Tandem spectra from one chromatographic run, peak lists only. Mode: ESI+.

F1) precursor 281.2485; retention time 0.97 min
• 151.0273  100
• 150.0265  77
• 149.0232  51
• 281.2467  27
• 207.0905  22
• 206.0875  9
• 205.0851  5
• 122.0290  4
• 135.0798  4
• 263.2357  3
• 263.2045  3
• 121.0299  3
• 169.1212  3
• 239.1482  2
• 127.0814  2
• 183.1303  2
• 123.0818  2
• 123.1195  2

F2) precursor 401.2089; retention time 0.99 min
• 401.2086  100
• 59.0624  39
• 88.1130  19
• 89.1158  7
• 366.3010  4
• 319.1247  4
• 383.3282  4
• 343.3079  3
• 326.2816  3
• 240.1358  3
• 319.0995  3
• 384.2486  3
• 365.3174  2
• 214.9548  2
• 384.3468  2
• 341.0961  2
• 338.8855  2
• 333.2629  2

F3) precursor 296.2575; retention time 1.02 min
• 149.0226  100
• 296.2558  65
• 279.1575  26
• 205.0839  23
• 121.0281  3

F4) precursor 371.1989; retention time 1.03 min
• 268.2625  100
• 371.1954  40
• 59.0624  27
• 234.1814  7
• 178.1579  7
• 191.1682  6
• 275.2736  5
• 353.2705  3
• 270.2194  3
• 336.2850  3
• 129.0589  2

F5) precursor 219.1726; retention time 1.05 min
• 135.0800  100
• 107.0491  81
• 219.1744  63
• 163.1115  36
• 98.9754  19
• 121.0650  15
• 149.0953  15
• 158.9948  6
• 77.0389  6
• 159.0326  4
• 177.1237  4
• 79.0551  2
• 136.9373  2
• 149.0564  2

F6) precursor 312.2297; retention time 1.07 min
• 312.2301  100
• 294.2798  15
• 295.2178  9
• 277.2136  8
• 149.0214  6
• 295.1723  4
• 205.0844  4
• 283.1325  4
• 294.2447  3
• 295.1884  3
• 91.0567  3
• 211.1143  3
• 133.0581  3
• 95.0868  2
• 267.1731  2
• 284.1802  2
• 70.0683  2
• 60.0517  2

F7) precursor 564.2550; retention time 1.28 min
• 564.2535  100
• 503.1891  38
• 413.1971  31
• 521.2022  16
• 133.0630  15
• 547.2697  15
• 279.1268  9
• 547.3007  7
• 547.3865  7
• 286.2381  5
• 119.0879  5
• 547.3328  3
• 467.3930  3
• 179.9810  2
• 546.3204  2
• 184.0767  1
• 367.2203  1
• 184.0599  1

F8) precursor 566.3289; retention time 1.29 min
• 566.3244  100
• 507.2517  33
• 383.2525  5
• 146.9798  5
• 505.1908  3
• 505.2146  3
• 361.2774  2
• 86.1001  1
• 413.2121  1
• 211.1283  1
• 549.2539  1
• 549.2870  1
• 134.0662  1
• 383.2738  1
• 361.2652  1

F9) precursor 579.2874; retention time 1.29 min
• 301.1422  100
• 579.2890  32

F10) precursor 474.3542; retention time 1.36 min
• 474.3566  100
• 88.1133  5
• 59.0631  4
• 415.2182  3
• 383.1594  2
• 183.1054  2
• 107.0825  2
• 144.0988  1
• 91.0511  1
• 201.1523  1
• 85.0288  1
• 135.1107  1
• 439.3101  1
• 295.1839  1

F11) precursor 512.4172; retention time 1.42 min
• 495.3841  100
• 327.1968  91
• 327.2867  86
• 133.0921  58
• 495.4069  47
• 292.1981  36
• 510.7878  36
• 230.1223  32
• 340.2760  29
• 327.2151  29
• 494.2891  23
• 340.3033  19
• 339.2964  19
• 293.1978  18
• 283.2561  18
• 59.0619  12
• 132.1398  12
• 89.0549  10

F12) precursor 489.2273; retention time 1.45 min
• 489.2346  100
• 105.0678  27
• 369.1700  23
• 249.1027  17
• 392.3552  15
• 409.3771  12
• 119.0517  6
• 402.3514  6
• 59.0657  5
• 392.3388  5
• 383.1597  4
• 211.0668  4
• 341.1306  4
• 301.1382  4
• 392.3774  3
• 133.0858  2
• 89.1115  1

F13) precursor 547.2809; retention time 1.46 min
• 547.2862  100
• 530.3820  35
• 184.0725  18
• 59.0624  11
• 404.2325  6
• 403.2504  5
• 292.2339  4
• 529.3600  3
• 248.2097  3
• 529.3866  3
• 185.0773  3
• 545.5353  2
• 165.0923  2
• 291.2263  2
• 403.2326  2
• 121.0621  2
• 133.0890  2
• 177.1155  2

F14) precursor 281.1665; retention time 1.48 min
• 151.0273  100
• 150.0258  80
• 149.0220  54
• 281.1651  33
• 207.0888  18
• 206.0883  8
• 263.2353  8
• 121.0277  5
• 158.9941  4
• 123.0353  3
• 122.0306  3
• 221.0132  2

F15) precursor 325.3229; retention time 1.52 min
• 325.3232  100
• 307.2603  4
• 149.0596  3
• 161.0904  2
• 88.1143  2
• 255.1364  2
• 163.1080  2
• 121.0307  2
• 269.1241  2
• 205.0827  2
• 133.0621  2
• 307.2328  2
• 213.0673  2
• 281.2951  2
• 135.0768  2
• 281.2846  2
• 307.2976  2
• 149.0176  1

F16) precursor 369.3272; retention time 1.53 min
• 369.3242  100
• 284.2353  30
• 312.2700  26
• 171.1152  10
• 255.2085  9
• 183.1139  3
• 269.2152  2
• 199.1508  2
• 295.0976  1
• 185.1297  1
• 200.1494  1
• 149.0563  1
• 267.1658  1
• 59.0603  1
• 301.1344  1
• 156.0887  1
• 268.1617  1
• 265.1929  1

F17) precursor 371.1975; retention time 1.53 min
• 371.2004  100
• 59.0625  79
• 228.1291  39
• 353.3478  39
• 227.1270  38
• 272.2271  35
• 336.2921  28
• 353.3069  19
• 314.2693  18
• 241.1712  13
• 286.2519  12
• 121.0644  11
• 259.2004  11
• 251.1917  11
• 242.1520  11
• 354.2866  10
• 129.0504  9
• 147.0665  8

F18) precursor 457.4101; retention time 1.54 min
• 296.2943  100
• 399.3573  65
• 422.2777  8
• 59.0633  5
• 440.2812  5
• 314.2729  3
• 183.0431  2
• 399.3075  2
• 397.1725  2

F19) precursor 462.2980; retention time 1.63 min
• 462.2987  100
• 444.2882  13
• 308.2973  12
• 290.2853  11
• 388.2588  2
• 427.3137  1
• 173.0136  1
• 247.2395  1
• 388.2730  1
• 149.1342  1
• 444.2520  1
• 341.0228  1

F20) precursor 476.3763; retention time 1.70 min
• 476.3748  100
• 433.2325  15
• 313.2731  3
• 415.2199  3
• 459.2796  2
• 418.3476  2
• 441.3223  2
• 85.0281  2
• 364.1786  1
• 420.2314  1
• 415.2478  1
• 353.2690  1
• 363.1760  1
• 474.8400  1
• 333.2100  1
• 251.0441  1
• 121.0990  1
• 458.2588  1

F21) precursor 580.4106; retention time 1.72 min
• 522.3566  100
• 302.1452  19
• 301.1409  17
• 184.0729  15
• 580.4100  15
• 504.3492  5
• 520.2539  4
• 300.2891  2

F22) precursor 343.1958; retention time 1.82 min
• 343.1955  100
• 302.1439  10
• 282.2771  8
• 301.1411  3
• 326.3098  2
• 326.2911  2
• 193.0552  2
• 325.1786  1
• 163.0792  1
• 326.1703  1
• 205.0566  1
• 302.1683  1
• 56.9662  1
• 131.0161  1
• 240.2320  1
• 341.1889  1
• 95.0820  1
• 59.0615  1

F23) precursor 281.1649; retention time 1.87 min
• 151.0273  100
• 150.0263  67
• 149.0233  43
• 281.1649  25
• 207.0922  15
• 206.0900  7
• 205.0845  4
• 263.2308  4
• 123.0357  3
• 122.0321  3
• 121.0291  2
• 93.0344  2

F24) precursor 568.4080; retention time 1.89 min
• 510.3580  100
• 568.4104  16
• 184.0731  14
• 492.3432  6
• 104.1068  2

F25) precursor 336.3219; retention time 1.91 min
• 319.2896  100
• 336.3210  77
• 151.0964  21
• 301.2962  11
• 89.0611  10
• 301.2308  6
• 133.0819  6
• 301.1635  5
• 71.0885  4
• 135.1172  4
• 85.1017  3
• 319.2240  3
• 275.2670  3
• 95.0839  3
• 109.0614  2
• 156.1374  2
• 251.1303  2
• 135.0811  2

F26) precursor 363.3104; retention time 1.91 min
• 251.0444  100
• 303.2179  67
• 241.1625  16
• 322.2029  15
• 328.2572  14
• 305.2359  9
• 301.2002  9
• 251.0670  8
• 215.0316  8
• 304.2128  7
• 133.0888  6
• 177.1093  5
• 93.0723  5
• 57.0726  5
• 150.0540  5
• 304.2330  5
• 109.1034  4
• 149.0159  3

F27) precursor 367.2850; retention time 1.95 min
• 367.2840  100
• 88.1137  19
• 203.1425  14
• 349.3035  7
• 349.2191  7
• 149.0595  7
• 89.1142  6
• 135.0771  6
• 184.0709  5
• 121.1038  4
• 322.3149  4
• 331.3095  3
• 325.2185  3
• 109.1033  3
• 311.1653  3
• 247.2478  3
• 107.0483  2
• 69.0713  2

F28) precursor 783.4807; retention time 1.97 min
• 510.3596  100
• 783.4901  41
• 511.3554  35
• 529.3289  13
• 184.0712  10
• 104.1137  7
• 529.8342  6
• 532.3223  5
• 533.3332  4
• 492.3542  4

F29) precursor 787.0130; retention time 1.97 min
• 532.3396  100
• 787.0151  28
• 473.2666  21
• 533.3502  4

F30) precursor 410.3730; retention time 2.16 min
• 410.3680  100
• 59.0626  30
• 393.2401  14
• 132.1358  12
• 393.3367  7
• 352.3420  5
• 271.1785  4
• 88.1142  4
• 352.3089  3
• 281.2024  3
• 309.2725  2

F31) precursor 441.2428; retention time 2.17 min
• 441.2386  100
• 284.2346  5
• 59.0633  2
• 88.1115  1
• 381.1245  1
• 298.2437  1
• 136.9346  1
• 123.0360  1
• 383.3196  1

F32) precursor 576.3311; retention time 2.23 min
• 576.3372  100
• 531.2588  19
• 279.1670  18
• 397.1964  18
• 531.2808  15
• 280.1667  14
• 298.3465  13
• 119.0867  12
• 149.0255  11
• 531.3041  5
• 205.0889  5
• 150.0260  5
• 151.0320  4
• 540.1991  3
• 515.1287  3
• 206.0863  3
• 133.0631  2
• 298.3619  2

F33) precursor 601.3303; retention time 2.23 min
• 601.3328  100
• 345.2111  53
• 71.0616  15
• 301.1344  5
• 416.2528  4
• 541.1492  3
• 541.3002  3
• 184.0712  3
• 584.4397  3
• 302.1371  2
• 541.1869  2
• 323.2619  2
• 540.1638  1
• 59.0593  1

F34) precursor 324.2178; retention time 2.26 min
• 324.2210  100
• 149.0232  44
• 279.1605  28
• 289.2547  22
• 307.2601  22
• 282.1809  14
• 205.0824  11
• 289.1773  11
• 265.2576  7
• 307.1379  6
• 264.2333  5
• 306.2807  4
• 137.1033  4
• 59.0639  3
• 223.1022  2
• 195.1188  2
• 113.0641  2
• 88.1130  2

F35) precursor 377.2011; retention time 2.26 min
• 377.1977  100
• 295.1961  93
• 317.1853  14
• 256.9623  13
• 217.0531  11
• 336.2222  8
• 261.0462  7
• 195.1247  4
• 313.1995  3
• 313.2157  3

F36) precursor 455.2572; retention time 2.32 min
• 455.2613  100
• 354.2338  8
• 395.2268  8
• 295.1954  7
• 395.1981  5
• 85.0301  5
• 349.2204  4
• 401.3471  3
• 411.1784  3
• 59.0609  3
• 368.3437  3
• 437.4084  2
• 414.2715  2
• 177.1386  2
• 243.1759  2
• 135.1091  2
• 86.0332  2
• 438.2715  1

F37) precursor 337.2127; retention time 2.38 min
• 59.0622  100
• 337.2168  87
• 279.0943  5
• 201.0462  4
• 310.3067  3
• 216.9512  2

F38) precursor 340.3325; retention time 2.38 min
• 282.2778  100
• 59.0620  72
• 323.2924  15
• 323.1885  6
• 151.1532  5
• 322.2309  5
• 299.1895  3
• 322.3134  3
• 305.2861  3
• 298.3047  3
• 211.1301  3
• 191.1720  2
• 305.1831  2
• 127.0835  2

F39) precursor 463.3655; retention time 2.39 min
• 463.3697  100
• 403.2110  61
• 88.1125  13
• 403.2431  7
• 59.0625  6
• 342.0317  6
• 301.1417  5
• 403.1684  4
• 184.0706  3

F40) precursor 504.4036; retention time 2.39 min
• 504.4076  100
• 461.2627  36
• 341.3142  6
• 443.2575  6
• 469.3427  6
• 341.3003  4
• 311.3063  3
• 461.2833  3
• 486.3080  3
• 443.2304  3
• 164.0022  2
• 242.2863  2
• 341.3338  2
• 120.9697  2
• 469.3635  1
• 443.2796  1
• 461.2927  1
• 427.3449  1

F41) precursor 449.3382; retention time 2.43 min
• 449.3364  100
• 59.0625  17
• 346.3075  13
• 282.2768  9
• 389.2435  9
• 391.3349  7
• 329.2042  7
• 432.3774  6
• 432.3296  6
• 431.3910  6
• 135.0792  3
• 108.0871  3
• 345.2092  2
• 163.1141  1
• 149.1288  1
• 126.0675  1

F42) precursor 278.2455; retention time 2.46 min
• 278.2459  100
• 149.0226  61
• 158.0111  16
• 98.9765  15
• 243.1268  10
• 205.0921  6
• 123.0807  6
• 243.1173  4
• 195.0687  4
• 261.2448  3
• 121.0280  3
• 218.0396  3
• 205.0771  3
• 151.0718  3
• 260.1683  2
• 195.0604  2
• 109.0509  2
• 125.0646  2

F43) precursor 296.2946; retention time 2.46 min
• 149.0228  100
• 279.1595  21
• 205.0859  19
• 296.2952  5
• 121.0283  3

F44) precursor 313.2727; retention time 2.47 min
• 149.0226  100
• 91.0546  81
• 205.0881  29
• 296.2755  8
• 295.3027  7
• 239.0749  6
• 295.1860  6
• 268.2669  5
• 296.1895  4
• 295.2858  4
• 187.1110  3
• 281.2455  3
• 95.0882  3
• 263.2360  2
• 65.0402  2

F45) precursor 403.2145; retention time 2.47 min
• 403.2167  100
• 321.2115  49
• 343.2090  13
• 367.3437  4
• 343.1925  4
• 362.2384  4
• 386.3181  3
• 361.3015  2
• 185.0778  2
• 343.3183  1
• 59.0656  1

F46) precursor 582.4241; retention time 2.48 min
• 524.3745  100
• 300.2924  13
• 582.4205  12
• 184.0706  9
• 506.3566  7
• 270.2838  3
• 302.1625  3
• 301.1425  3
• 104.1083  2
• 565.3090  2
• 522.2848  2

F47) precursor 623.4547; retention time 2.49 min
• 623.4492  100
• 614.9403  18
• 502.8101  17
• 435.3068  15
• 345.2891  8
• 565.3583  7
• 564.3067  7
• 525.3652  7
• 547.3594  6
• 59.0625  5
• 345.2031  5
• 177.1140  5
• 133.0913  4
• 221.1435  3
• 324.2140  3
• 565.3865  3
• 563.3264  3
• 184.0730  3

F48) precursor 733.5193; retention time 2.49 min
• 733.5158  100
• 490.3640  11
• 674.4175  11
• 716.4307  8
• 698.4023  6
• 674.3922  4
• 675.4688  4
• 673.3898  4
• 673.4570  3
• 675.4421  3
• 490.3465  3
• 614.3577  3
• 455.2590  3
• 59.0607  3
• 725.0052  2
• 177.1139  2
• 724.9746  2
• 455.2401  2

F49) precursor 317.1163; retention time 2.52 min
• 317.1162  100
• 257.2678  15
• 276.2849  10
• 149.0574  9
• 256.2650  7
• 256.9682  5
• 282.2444  3
• 201.1240  2
• 177.0857  2
• 300.2246  2
• 281.2316  2
• 276.3102  2
• 258.2661  1
• 256.2507  1
• 282.2658  1
• 256.9795  1
• 147.0905  1
• 300.2589  1

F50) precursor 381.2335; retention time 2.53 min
• 321.2108  100
• 102.1283  5
• 322.2244  4
• 259.1791  3
• 103.1309  2

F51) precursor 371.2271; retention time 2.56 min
• 371.2262  100
• 270.2792  15
• 102.1289  9
• 59.0644  7
• 353.3686  6
• 326.3163  5
• 354.3022  4
• 354.3251  3
• 336.2990  3
• 353.3454  2
• 268.2704  2
• 354.3458  2
• 312.2893  2
• 282.2690  2
• 273.1262  2
• 221.0791  1
• 207.0644  1
• 353.2929  1

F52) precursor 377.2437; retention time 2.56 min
• 377.2463  100
• 256.9654  19
• 336.1855  17
• 261.0373  5
• 217.0544  5
• 359.2988  5
• 317.0201  3
• 230.2583  3
• 342.3205  2
• 149.0169  2
• 313.2079  2
• 98.9752  2
• 336.1640  2
• 321.1777  2
• 293.2155  2
• 261.0507  1
• 172.1145  1
• 172.1240  1

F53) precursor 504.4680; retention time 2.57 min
• 504.4667  100
• 461.2652  10
• 391.3420  3
• 392.3406  2
• 341.3085  2
• 364.3258  2
• 365.3326  1
• 443.2484  1
• 502.8651  1
• 141.1451  1
• 140.1414  1
• 277.2152  1
• 390.3295  1
• 252.2040  1
• 278.2183  1
• 58.0684  1
• 469.3561  1
• 389.3214  1

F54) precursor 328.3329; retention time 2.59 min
• 328.3325  100
• 59.0627  98
• 310.3099  44
• 270.2809  15
• 311.2942  10
• 292.3022  5
• 311.2119  4
• 280.2904  4
• 275.2788  3
• 310.3471  3
• 293.2821  2

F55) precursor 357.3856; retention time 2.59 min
• 88.1133  100
• 357.3872  60
• 270.2815  21
• 298.3177  8
• 339.3831  7
• 340.3207  6
• 340.3541  4
• 296.2940  2
• 283.2626  2

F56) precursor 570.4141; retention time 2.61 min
• 301.1429  100
• 570.4122  22
• 300.3261  8
• 301.3311  6
• 252.2405  6
• 502.4548  4
• 251.7381  4
• 510.2643  4
• 251.7247  3
• 301.0744  3
• 510.2957  3
• 391.3442  2
• 373.3208  2

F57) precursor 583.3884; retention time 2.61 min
• 583.3843  100
• 219.1743  71
• 301.1449  8
• 271.2863  6
• 523.1533  6
• 523.2146  6
• 270.2779  6
• 314.3145  4
• 523.2680  4
• 397.3156  2

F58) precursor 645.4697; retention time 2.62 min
• 645.4769  100
• 636.9538  37
• 459.2782  7
• 353.2032  6
• 133.0851  6
• 221.1497  5
• 177.1074  5
• 376.2514  4
• 376.2703  3
• 585.3264  3
• 89.0575  2
• 265.1629  2

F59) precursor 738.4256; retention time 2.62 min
• 738.4186  100
• 102.1273  13
• 637.3064  13
• 581.2324  3
• 525.1808  3
• 637.2724  2
• 637.3499  1
• 581.2518  1
• 60.0841  1

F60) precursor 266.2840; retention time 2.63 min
• 266.2841  100
• 224.1445  7
• 150.0238  7
• 123.0837  6
• 182.1350  3
• 165.0051  3
• 231.1122  3
• 249.1264  3
• 248.1204  3
• 115.0793  2
• 97.0927  2
• 149.0200  2
• 182.0845  2
• 181.0157  2
• 213.1205  2
• 165.0536  2
• 231.1246  1
• 101.0642  1

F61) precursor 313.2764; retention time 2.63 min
• 149.0228  100
• 91.0537  71
• 313.2729  52
• 205.0831  31
• 268.2730  10
• 281.2384  9
• 57.0753  5
• 239.0679  5
• 81.0719  4
• 123.1203  4
• 267.2629  3
• 121.0267  3
• 65.0421  3
• 271.2093  2
• 254.2856  2
• 268.2610  2

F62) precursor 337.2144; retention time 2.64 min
• 59.0622  100
• 337.2137  75
• 279.0898  5
• 310.3090  4
• 319.2722  3
• 135.0739  3
• 95.0885  2

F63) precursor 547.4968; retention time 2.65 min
• 547.4980  100
• 460.3904  40
• 488.2898  12
• 268.2970  11
• 269.3018  8
• 292.1965  7
• 88.1111  5
• 209.1255  4
• 460.4169  3
• 292.2357  3
• 487.1481  2
• 268.3115  2
• 59.0624  2
• 133.0853  2
• 530.3931  2
• 268.3184  1
• 88.1225  1
• 488.2640  1

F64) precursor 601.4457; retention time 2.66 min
• 601.4444  100
• 592.9321  12
• 133.0838  7
• 480.8029  7
• 177.1082  6
• 221.1347  5
• 415.2633  4
• 89.0589  3
• 472.2927  3
• 416.2518  2
• 199.1211  2
• 593.4333  2
• 480.8152  1
• 87.0460  1
• 592.9005  1

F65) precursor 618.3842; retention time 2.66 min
• 88.1119  100
• 340.3584  89
• 469.3480  37
• 227.1230  35
• 88.0722  32
• 339.2923  32
• 337.2822  32
• 300.2799  30
• 229.1387  26

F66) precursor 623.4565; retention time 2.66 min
• 623.4506  100
• 614.9380  17
• 271.2798  8
• 133.0842  6
• 177.1116  5
• 270.2736  4
• 270.3170  4
• 357.3411  3
• 381.1705  3
• 345.1809  3
• 341.7829  3
• 561.2201  3
• 293.2718  3
• 502.8270  2
• 89.0619  2
• 354.3363  2
• 327.0775  2
• 265.1638  2

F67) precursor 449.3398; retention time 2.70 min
• 449.3363  100
• 59.0627  38
• 348.2263  10
• 347.2232  7
• 129.0621  4
• 171.1487  2
• 135.0812  2
• 368.3257  2

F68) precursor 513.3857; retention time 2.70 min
• 513.3887  100
• 392.7439  21
• 384.2399  18
• 453.2073  16
• 453.3200  12
• 504.8636  11
• 89.0608  10
• 426.3909  8
• 426.4088  8
• 462.3864  6
• 455.2755  6
• 393.2527  6
• 133.0839  5
• 328.2209  5
• 504.8826  5
• 495.2575  5
• 265.1702  5
• 221.1353  4

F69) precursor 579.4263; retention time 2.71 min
• 301.1404  100
• 579.4315  23
• 570.9103  3

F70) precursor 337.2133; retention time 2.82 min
• 59.0626  100
• 337.2145  75
• 279.0984  8
• 310.3114  3
• 254.1466  3
• 319.3390  2

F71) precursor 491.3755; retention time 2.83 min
• 491.3750  100
• 482.8722  27
• 362.2190  16
• 370.7379  10
• 448.2937  10
• 482.8503  9
• 430.2731  7
• 456.3539  6
• 89.0614  6
• 431.2134  5
• 321.2194  5
• 418.2728  4
• 133.0910  4
• 59.0632  3
• 169.0858  3
• 362.1873  2
• 140.1484  2
• 313.3128  2

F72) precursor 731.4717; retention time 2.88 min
• 731.4702  100
• 722.9576  76
• 659.8912  5
• 291.2314  4
• 714.4229  3
• 671.2346  3
• 714.4438  3
• 247.2098  3
• 723.4587  3
• 658.3353  3
• 671.2025  2
• 609.2918  2
• 651.3738  2
• 257.3015  2
• 671.3073  2
• 121.0649  2

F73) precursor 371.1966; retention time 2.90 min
• 310.3112  100
• 354.3400  57
• 59.0620  32
• 353.3846  15
• 371.1962  14
• 353.3056  9
• 313.1655  9
• 355.0576  8
• 353.3538  8
• 123.1101  7
• 294.2812  6
• 148.1169  5
• 129.0520  5
• 88.1137  5
• 186.1393  4
• 268.9749  3
• 353.2022  3

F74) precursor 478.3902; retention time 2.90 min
• 478.3936  100
• 88.1135  62
• 102.1242  7
• 418.3473  6
• 408.3669  6
• 256.2995  6
• 281.0521  4
• 418.2261  3
• 443.2534  2

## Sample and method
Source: Mus musculus
Strain: C57BL/6
Treatment: high-fat diet, diet reversed to control
Time: 24 weeks of age
Material: sciatic nerve
Study: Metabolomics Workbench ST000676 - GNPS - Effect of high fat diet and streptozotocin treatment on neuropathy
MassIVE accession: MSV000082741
